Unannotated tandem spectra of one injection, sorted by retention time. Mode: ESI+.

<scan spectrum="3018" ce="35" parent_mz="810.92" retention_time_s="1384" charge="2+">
<mz>736.36 680.06 737.12 666.13 1164.56 722.75 1165.59 681.15 793.61 788.60 1221.67 787.88 1065.54 727.80 1222.64 994.53 738.01 1066.56 792.87 723.81 722.13 995.55 1223.61 667.07 728.61 308.20 1166.71 538.47 1067.56 714.43</mz>
<intensity>100.0 93.7 91.3 31.4 29.6 22.6 21.9 16.8 15.3 15.2 14.8 12.8 11.3 9.8 8.7 8.3 8.2 8.1 7.5 5.5 4.9 4.9 4.7 4.6 4.5 4.0 4.0 3.8 3.2 3.1</intensity>
</scan>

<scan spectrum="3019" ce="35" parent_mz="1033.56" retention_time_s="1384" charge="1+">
<mz>869.35 415.28 870.41 577.30 871.29 416.41 723.37 397.36 868.59 724.37 578.38 996.42 725.44 787.25 379.43 398.31</mz>
<intensity>100.0 62.8 59.5 23.5 21.4 20.3 17.7 11.6 11.1 7.8 5.8 5.7 5.0 4.3 3.7 3.2</intensity>
</scan>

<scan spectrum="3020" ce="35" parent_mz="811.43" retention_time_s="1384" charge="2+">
<mz>736.33 737.14 680.55 679.82 1164.64 722.66 666.55 1165.63 788.66 793.61 787.90 1221.60 1065.52 727.75 665.87 1222.63 738.22 723.47 994.53 1066.60 1166.70 792.83 681.53 995.59 308.29 794.65 671.61 456.25 1223.62 728.59 780.46 538.34</mz>
<intensity>100.0 98.4 55.7 50.1 30.9 24.6 20.0 19.8 17.3 15.9 12.1 12.1 11.8 10.2 9.8 8.3 7.8 7.2 7.1 7.1 6.5 5.8 5.1 4.6 4.3 4.3 4.3 3.6 3.1 3.1 3.1 3.1</intensity>
</scan>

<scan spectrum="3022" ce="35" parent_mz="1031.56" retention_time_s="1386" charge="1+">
<mz>869.37 415.26 577.38 723.24 397.44 870.30 725.17 579.46 543.30 995.44</mz>
<intensity>100.0 41.0 14.9 9.3 6.4 5.1 4.8 4.3 3.9 3.3</intensity>
</scan>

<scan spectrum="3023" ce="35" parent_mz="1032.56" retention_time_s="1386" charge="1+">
<mz>869.46 415.30 870.49 577.32 416.50 397.36 723.27 868.86 561.54 725.24 578.48 724.25</mz>
<intensity>100.0 54.8 34.8 20.9 12.2 9.1 9.1 8.9 6.6 6.1 4.5 3.6</intensity>
</scan>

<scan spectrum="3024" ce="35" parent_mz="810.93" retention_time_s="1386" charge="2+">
<mz>736.65 680.10 737.58 1164.59 722.59 788.17 1221.64 665.83 680.99 1165.61 793.19 1065.56 666.63 994.70 727.67 1066.58 1166.64 723.68 794.02 1222.61 671.35 789.09</mz>
<intensity>100.0 66.3 19.9 18.8 16.9 12.0 11.6 11.2 11.0 10.6 10.2 9.4 8.5 5.6 5.0 4.7 4.5 4.5 4.1 4.0 3.9 3.1</intensity>
</scan>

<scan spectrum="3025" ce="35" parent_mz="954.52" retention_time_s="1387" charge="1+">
<mz>910.54 414.42 911.61 722.48 396.41 892.57 764.49 378.52 936.47 723.60 415.48 893.56 750.52 850.47 765.56 576.50 379.47 397.44 868.58 937.55 704.68 602.33 376.42 851.54</mz>
<intensity>100.0 64.0 42.1 38.6 30.4 26.3 23.6 19.3 15.2 12.4 10.5 10.2 9.0 8.9 7.2 6.4 6.2 6.2 4.9 4.6 3.5 3.4 3.2 3.1</intensity>
</scan>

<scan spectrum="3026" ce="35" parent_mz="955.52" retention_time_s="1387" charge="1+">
<mz>910.52 414.44 911.57 722.51 764.54 396.41 892.56 378.43 415.46 936.55 723.61 912.61 765.49 893.55 850.48 576.55 750.48 397.39 937.64 851.57 868.57 379.44 704.46 894.74</mz>
<intensity>100.0 62.0 41.6 35.4 25.5 24.3 17.5 16.8 15.6 14.7 13.5 13.0 10.2 10.1 8.6 8.3 7.6 6.8 5.2 4.7 4.4 4.1 3.7 3.3</intensity>
</scan>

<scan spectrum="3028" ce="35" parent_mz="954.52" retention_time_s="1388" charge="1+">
<mz>910.55 414.38 911.55 722.51 396.40 764.48 892.51 378.44 723.69 415.39 893.50 936.49 750.60 850.60 765.47 868.54 576.53 851.64 397.42 937.52 379.33 376.34 704.67</mz>
<intensity>100.0 55.9 39.4 36.0 26.5 21.6 21.6 18.6 14.2 11.5 11.5 10.9 9.0 8.6 8.6 6.4 6.3 6.3 5.7 5.7 4.4 4.3 4.0</intensity>
</scan>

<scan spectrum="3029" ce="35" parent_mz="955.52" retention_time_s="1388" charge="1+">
<mz>910.52 414.42 911.53 722.55 396.47 764.51 415.50 378.44 892.59 936.48 723.53 912.67 893.58 765.53 576.43 750.50 850.51 397.48 379.50 937.57 851.51 868.52 751.49 869.52 732.56 577.48</mz>
<intensity>100.0 68.3 44.1 33.9 25.0 24.2 19.6 18.4 17.9 13.8 13.1 12.1 11.5 9.5 8.0 7.3 7.0 5.3 5.0 4.8 4.4 3.3 3.1 3.1 3.0 3.0</intensity>
</scan>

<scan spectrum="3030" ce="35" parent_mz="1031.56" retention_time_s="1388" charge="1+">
<mz>869.33 415.38 577.43 723.34 397.30 724.85 870.44 379.24 543.47 578.23 507.50</mz>
<intensity>100.0 46.6 13.0 12.2 7.7 5.8 5.7 5.4 4.6 4.0 4.0</intensity>
</scan>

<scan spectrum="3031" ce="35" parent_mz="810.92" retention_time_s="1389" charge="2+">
<mz>736.42 680.13 737.15 1164.56 681.17 788.20 1165.59 722.67 666.62 665.88 1065.53 1221.60 727.64 1222.58 994.43 793.22 1066.62 1166.63 794.16 738.23 789.07 995.43 308.37 765.54 456.39 1223.62 728.57 538.39 1358.69 671.52 723.73</mz>
<intensity>100.0 89.4 74.5 29.6 23.1 23.0 20.8 19.4 17.3 17.0 14.5 10.8 8.6 8.3 8.0 7.7 6.7 5.6 5.5 5.1 5.0 4.6 4.1 4.1 3.9 3.9 3.7 3.6 3.4 3.4 3.4</intensity>
</scan>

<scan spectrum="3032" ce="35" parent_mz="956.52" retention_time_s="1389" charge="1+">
<mz>910.54 414.41 911.61 722.53 378.35 396.39 764.48 415.42 892.62 936.51 912.66 723.50 893.61 576.54 765.42 850.58 750.50 937.49 397.53 379.50 868.67 851.58 894.61 724.43</mz>
<intensity>100.0 68.3 50.8 35.0 27.5 25.9 22.1 20.5 14.8 14.3 12.7 12.4 11.3 10.2 9.1 7.1 6.5 5.9 5.7 5.7 4.7 4.2 3.4 3.0</intensity>
</scan>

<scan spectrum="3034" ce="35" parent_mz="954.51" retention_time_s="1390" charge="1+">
<mz>910.56 414.47 911.56 722.50 764.51 396.47 892.60 378.45 415.53 893.55 850.63 723.62 936.46 750.51 765.54 937.48 576.53 379.56 397.46 868.63 751.53 376.47 832.56</mz>
<intensity>100.0 62.6 44.9 36.4 27.9 25.7 20.2 19.8 15.9 13.6 12.7 12.3 12.3 10.6 8.7 7.4 6.9 5.4 5.1 4.3 4.2 3.5 3.4</intensity>
</scan>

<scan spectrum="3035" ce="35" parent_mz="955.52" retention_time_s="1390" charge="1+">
<mz>910.57 414.45 911.61 722.50 396.47 764.51 378.41 415.49 892.55 912.68 936.45 765.52 893.54 723.52 850.59 937.55 379.50 397.54 576.51 750.53 751.57 851.58 724.59 868.62 577.50 376.37 808.54</mz>
<intensity>100.0 70.9 50.5 37.8 27.3 22.9 22.5 20.4 18.3 17.1 14.8 13.3 12.3 11.7 8.4 7.6 7.5 7.2 6.7 6.5 4.2 4.2 3.6 3.2 3.2 3.2 3.2</intensity>
</scan>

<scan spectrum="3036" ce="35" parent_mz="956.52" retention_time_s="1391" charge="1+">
<mz>910.51 414.40 911.53 722.52 378.37 764.49 396.38 415.42 892.57 936.55 723.56 912.57 893.56 765.61 850.44 397.41 937.51 750.57 576.54 766.58 379.41 724.60 894.68 851.52 913.67 868.52</mz>
<intensity>100.0 77.5 44.6 40.8 26.3 26.2 24.3 19.5 17.5 15.7 14.0 13.9 13.3 12.1 8.6 7.4 6.7 6.0 5.3 5.1 4.8 4.1 3.9 3.9 3.4 3.3</intensity>
</scan>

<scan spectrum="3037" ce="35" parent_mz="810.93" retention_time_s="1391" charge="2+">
<mz>736.68 680.14 1164.62 737.51 666.15 722.61 1065.48 681.14 788.69 1165.62 787.90 1221.63 793.48 765.50 1066.47 727.71 1222.73 994.49 1166.73 308.25 415.48 794.56</mz>
<intensity>100.0 53.5 22.1 21.2 18.5 13.6 12.6 12.3 12.0 11.3 10.6 9.9 8.3 8.2 7.3 6.2 5.3 5.0 4.4 3.8 3.7 3.6</intensity>
</scan>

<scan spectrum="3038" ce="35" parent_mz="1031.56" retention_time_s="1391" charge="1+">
<mz>869.33 415.31 870.44 577.48 397.38 723.46 992.77 868.71 851.57 543.59</mz>
<intensity>100.0 49.1 14.3 9.6 7.5 6.7 6.5 5.8 4.1 3.1</intensity>
</scan>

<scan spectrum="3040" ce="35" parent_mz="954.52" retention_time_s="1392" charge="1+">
<mz>910.53 414.46 911.63 722.53 396.48 764.46 892.56 378.51 936.54 893.69 415.54 723.61 850.50 576.53 765.58 750.50 397.38 937.53 379.49 868.60 704.59</mz>
<intensity>100.0 66.4 32.9 31.2 25.9 25.0 22.0 20.6 14.6 13.8 13.5 11.9 10.3 8.7 7.2 7.2 6.4 6.3 5.8 4.8 3.0</intensity>
</scan>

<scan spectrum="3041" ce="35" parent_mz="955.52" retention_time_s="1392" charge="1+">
<mz>910.49 414.44 911.53 722.47 396.42 764.47 892.54 378.40 936.50 912.59 723.46 415.48 850.59 893.56 765.60 576.51 750.47 397.56 851.50 379.45 868.60 937.60 894.58 751.56 577.58 416.50 852.53</mz>
<intensity>100.0 72.6 58.4 32.9 24.3 24.0 20.7 20.3 19.7 16.6 16.5 16.4 10.6 9.9 8.5 8.0 7.4 7.4 6.5 5.9 5.2 5.1 3.9 3.7 3.3 3.1 3.1</intensity>
</scan>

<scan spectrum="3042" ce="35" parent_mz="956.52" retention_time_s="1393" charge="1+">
<mz>910.57 414.40 911.56 722.53 396.37 764.53 378.39 415.47 936.44 892.50 723.49 912.65 893.49 765.50 937.52 576.53 397.37 750.49 379.50 850.59 724.48 416.56 894.52 602.46 577.59</mz>
<intensity>100.0 75.9 47.4 31.6 26.9 21.7 19.5 18.8 14.8 14.8 13.5 11.1 10.9 10.7 8.4 8.1 7.5 5.9 5.8 5.0 4.9 4.8 3.6 3.1 3.0</intensity>
</scan>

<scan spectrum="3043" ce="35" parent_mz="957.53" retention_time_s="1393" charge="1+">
<mz>911.52 415.42 414.41 912.59 723.50 765.54 893.62 937.53 397.52 379.45 396.53 378.47 722.57 724.53 851.56 416.48 913.55 764.56 766.47 894.59 577.44 938.57 751.55 869.59 576.55</mz>
<intensity>100.0 43.1 33.5 29.8 22.1 17.6 16.4 16.4 15.3 12.3 11.2 11.0 8.9 6.7 6.6 6.0 5.9 5.7 5.7 5.6 5.1 4.4 4.1 3.4 3.2</intensity>
</scan>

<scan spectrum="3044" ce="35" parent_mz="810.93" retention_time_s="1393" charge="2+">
<mz>736.65 680.04 737.63 1164.59 722.71 788.15 681.08 665.92 793.13 1165.51 1065.55 765.56 666.65 1221.54 1066.56 308.31 1222.69 994.48 1166.64 727.49 728.16 789.01 794.02 577.55 415.51</mz>
<intensity>100.0 60.8 20.8 18.7 16.5 15.1 11.3 10.8 10.6 10.1 9.3 8.9 8.7 7.6 5.5 5.1 4.9 4.8 4.6 4.2 4.0 4.0 3.4 3.3 3.2</intensity>
</scan>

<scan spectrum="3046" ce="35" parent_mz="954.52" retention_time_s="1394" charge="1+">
<mz>910.56 414.39 911.58 722.53 396.39 892.59 764.54 378.40 936.55 415.46 723.58 893.60 850.56 576.40 750.51 765.59 868.54 397.38 937.63 379.49 751.61 851.52 602.55 832.52 704.62 808.66</mz>
<intensity>100.0 71.9 42.4 38.4 30.6 26.5 26.1 19.1 17.3 15.1 13.4 12.8 12.7 8.2 7.9 7.8 5.4 5.4 4.8 4.2 3.6 3.6 3.6 3.3 3.1 3.1</intensity>
</scan>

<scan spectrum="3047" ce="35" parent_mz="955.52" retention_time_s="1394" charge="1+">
<mz>910.53 414.44 911.59 722.55 396.42 892.56 764.48 415.52 378.56 936.56 723.60 912.53 893.53 765.59 750.47 850.58 937.55 576.59 397.48 379.53 894.60 808.61 868.57 577.68 751.48</mz>
<intensity>100.0 64.5 46.6 33.9 28.3 22.9 22.2 21.1 19.7 16.2 14.8 13.4 11.5 9.8 7.8 7.7 7.3 7.2 6.6 6.4 5.7 4.2 3.7 3.3 3.1</intensity>
</scan>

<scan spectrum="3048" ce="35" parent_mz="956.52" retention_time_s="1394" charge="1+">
<mz>910.61 414.47 911.61 722.45 396.45 764.53 415.46 378.48 892.55 912.54 936.45 723.54 893.60 765.47 576.48 750.50 937.56 850.57 397.52 851.58 379.53 868.55 751.56 938.74 894.74 766.63 724.58 808.60</mz>
<intensity>100.0 79.7 51.7 37.8 26.1 23.8 22.1 20.9 17.7 16.4 16.3 14.0 11.6 9.6 8.2 6.9 6.8 6.7 6.0 6.0 5.5 4.4 4.4 3.3 3.3 3.2 3.2 3.0</intensity>
</scan>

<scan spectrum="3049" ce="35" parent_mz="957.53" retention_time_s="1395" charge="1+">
<mz>911.58 415.47 414.38 723.48 912.59 765.46 893.49 397.49 937.50 396.38 910.92 379.53 378.41 894.65 722.67 724.48 764.63 416.56 913.61 577.43 851.61 766.42 938.52 751.49</mz>
<intensity>100.0 39.5 27.5 27.4 26.3 20.2 16.8 15.8 15.2 12.6 11.6 10.9 8.9 8.4 7.0 6.9 6.0 5.7 5.7 4.9 4.8 4.6 4.1 3.9</intensity>
</scan>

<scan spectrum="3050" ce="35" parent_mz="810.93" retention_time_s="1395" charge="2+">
<mz>736.65 679.90 680.56 1164.58 737.52 788.19 666.15 1165.63 723.10 1221.57 1065.48 722.44 793.28 765.60 1222.75 727.69 667.06 1166.74 681.61 1066.49 994.48 728.64 735.87</mz>
<intensity>100.0 38.5 35.7 21.4 18.7 16.8 15.2 11.3 9.7 9.0 8.2 6.5 6.4 5.7 5.7 5.1 5.0 4.8 4.4 3.9 3.8 3.8 3.1</intensity>
</scan>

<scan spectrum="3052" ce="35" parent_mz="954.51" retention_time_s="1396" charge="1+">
<mz>910.57 414.38 911.53 722.50 764.47 396.37 892.57 378.37 893.63 936.56 415.55 723.58 850.50 937.49 765.49 576.60 397.46 750.61 379.54 868.63 704.56 808.48 851.62 746.58 376.50</mz>
<intensity>100.0 76.5 42.3 40.9 30.6 28.2 26.1 24.6 18.5 16.4 15.4 14.8 11.6 10.9 10.2 9.2 9.1 8.5 6.3 6.2 4.4 4.2 3.7 3.4 3.2</intensity>
</scan>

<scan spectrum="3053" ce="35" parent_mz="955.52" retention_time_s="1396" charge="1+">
<mz>910.50 414.40 911.56 722.53 764.53 396.42 892.55 378.46 415.52 936.57 723.61 912.68 893.59 576.42 750.41 937.54 765.57 868.51 379.50 850.61 704.59 397.59 751.63 376.56 377.82 869.70 416.55 938.66</mz>
<intensity>100.0 75.9 46.1 36.4 28.5 28.1 22.6 20.8 18.5 14.4 12.2 11.8 9.9 8.8 8.8 8.7 7.7 7.2 7.0 6.5 5.4 5.2 4.8 4.4 3.3 3.2 3.1 3.0</intensity>
</scan>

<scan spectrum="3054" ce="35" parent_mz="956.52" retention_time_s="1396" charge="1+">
<mz>910.54 414.44 911.59 722.48 396.46 764.45 378.43 415.46 892.54 936.50 893.53 912.62 723.46 765.50 937.47 850.63 379.45 576.48 750.52 397.48 851.63 913.59 751.56 577.41 724.58</mz>
<intensity>100.0 68.6 49.4 35.5 32.7 22.5 21.9 19.1 18.7 15.0 12.4 12.0 11.6 10.4 8.7 8.4 8.3 7.5 5.7 4.9 4.5 3.7 3.7 3.7 3.4</intensity>
</scan>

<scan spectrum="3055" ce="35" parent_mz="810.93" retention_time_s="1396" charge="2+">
<mz>737.06 736.38 679.88 680.53 1164.53 666.05 788.20 1165.60 722.66 1221.63 1065.51 727.88 793.18 1222.54 1066.51 666.93 994.40 738.12 723.55 1166.64 681.52 995.56 789.26 671.55 794.17 456.43 1223.77 308.29 538.45 728.71 539.49</mz>
<intensity>100.0 90.1 57.7 56.8 34.3 31.4 28.8 25.3 25.2 17.9 16.9 11.3 10.4 9.2 8.1 8.1 8.0 7.9 7.8 7.7 7.7 6.4 6.0 5.6 5.0 4.5 4.3 3.5 3.5 3.4 3.2</intensity>
</scan>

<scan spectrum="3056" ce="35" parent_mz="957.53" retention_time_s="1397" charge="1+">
<mz>911.51 415.44 414.48 723.56 912.58 765.55 397.46 396.46 893.48 379.44 937.59 378.48 722.51 766.54 894.55 724.61 913.64 764.50 851.48 938.54 416.34 869.45 577.49 751.60</mz>
<intensity>100.0 33.8 28.9 22.1 21.3 17.7 14.4 12.8 11.6 10.4 10.1 9.8 8.1 6.5 6.1 5.7 5.1 5.1 4.8 3.7 3.4 3.3 3.1 3.0</intensity>
</scan>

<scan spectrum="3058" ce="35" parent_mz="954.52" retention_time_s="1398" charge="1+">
<mz>910.58 414.40 911.56 722.49 764.52 396.37 892.64 378.41 936.51 893.58 415.48 723.52 765.55 750.55 576.50 850.64 379.33 868.58 937.68 397.39 851.70 376.43 751.57 746.66 560.57</mz>
<intensity>100.0 70.7 41.4 35.8 26.6 25.6 23.3 21.3 20.9 14.3 14.1 11.7 10.9 10.0 9.3 7.9 6.8 5.9 5.6 5.2 4.5 4.2 3.4 3.2 3.2</intensity>
</scan>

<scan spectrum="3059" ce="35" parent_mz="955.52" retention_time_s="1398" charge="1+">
<mz>910.55 414.38 911.58 722.56 396.41 764.54 892.62 378.38 415.40 936.53 912.57 723.52 893.62 765.62 850.60 750.54 576.54 397.37 894.62 751.50 937.50 379.46 868.50 851.60 704.71</mz>
<intensity>100.0 72.2 43.4 36.2 31.0 28.3 26.4 22.9 20.7 17.4 14.8 13.9 11.9 10.4 8.7 7.7 7.5 7.1 6.6 6.6 6.1 6.1 4.9 4.8 3.7</intensity>
</scan>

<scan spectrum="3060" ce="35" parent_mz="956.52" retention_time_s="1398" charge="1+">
<mz>910.55 414.45 911.57 722.50 764.53 396.43 378.39 415.50 936.49 892.52 912.57 723.47 893.48 937.56 397.53 850.51 765.56 576.56 750.52 851.51 379.49 868.54 894.58 704.36 724.44</mz>
<intensity>100.0 70.5 40.9 33.3 22.5 20.3 19.9 17.0 12.3 12.1 11.1 10.5 9.1 8.5 8.1 8.0 7.7 6.9 6.3 6.2 4.7 3.8 3.8 3.2 3.0</intensity>
</scan>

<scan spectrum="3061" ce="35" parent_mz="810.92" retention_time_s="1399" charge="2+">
<mz>736.65 680.62 679.85 737.56 1164.57 788.14 666.15 722.64 1165.63 1221.58 1065.57 1222.57 1066.65 789.20 1166.68 727.71 793.68 994.49 792.93 681.57</mz>
<intensity>100.0 31.7 31.5 18.9 18.8 18.3 16.1 14.8 10.4 10.0 8.7 5.4 5.2 5.2 5.1 4.8 4.8 4.4 4.2 3.1</intensity>
</scan>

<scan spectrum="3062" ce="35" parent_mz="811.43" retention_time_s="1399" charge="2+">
<mz>736.66 680.14 737.59 788.15 1164.55 681.12 1165.61 723.17 666.60 793.21 1221.73 665.84 722.39 1065.55 789.14 727.75 1066.61 1222.68 994.47</mz>
<intensity>100.0 51.1 21.4 20.2 17.4 13.0 11.7 10.3 9.6 8.4 8.2 8.2 7.8 6.3 5.5 4.8 4.6 4.4 3.4</intensity>
</scan>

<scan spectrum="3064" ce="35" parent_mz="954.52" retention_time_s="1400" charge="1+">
<mz>910.57 414.37 911.64 722.50 396.43 764.55 892.58 378.40 415.49 893.55 936.56 723.53 750.43 850.50 576.49 765.58 937.54 397.40 868.68 704.62 379.43 751.62 376.42 851.53</mz>
<intensity>100.0 71.6 49.4 39.2 34.6 31.2 27.4 22.3 17.1 16.7 14.6 13.6 10.8 10.7 9.4 9.2 7.4 7.2 5.7 5.5 4.4 4.2 3.6 3.5</intensity>
</scan>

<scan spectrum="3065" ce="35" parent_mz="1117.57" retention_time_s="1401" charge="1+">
<mz>415.32 577.33 397.34 954.85 809.58 379.18 361.16 808.80 807.59 647.27 723.54 629.37 1081.46 559.19 739.50 343.12 1010.19 525.33 433.37</mz>
<intensity>100.0 29.6 18.2 8.6 8.3 6.6 5.6 4.9 4.7 4.7 3.9 3.8 3.8 3.7 3.7 3.6 3.4 3.1 3.0</intensity>
</scan>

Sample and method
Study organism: Solanum melongena
MS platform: LTQ-FT (Thermo Fisher Scientific)
Sample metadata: organism: Solanum melongena; tissue: flesh of fruit; cultivar: Senryounigou
Study: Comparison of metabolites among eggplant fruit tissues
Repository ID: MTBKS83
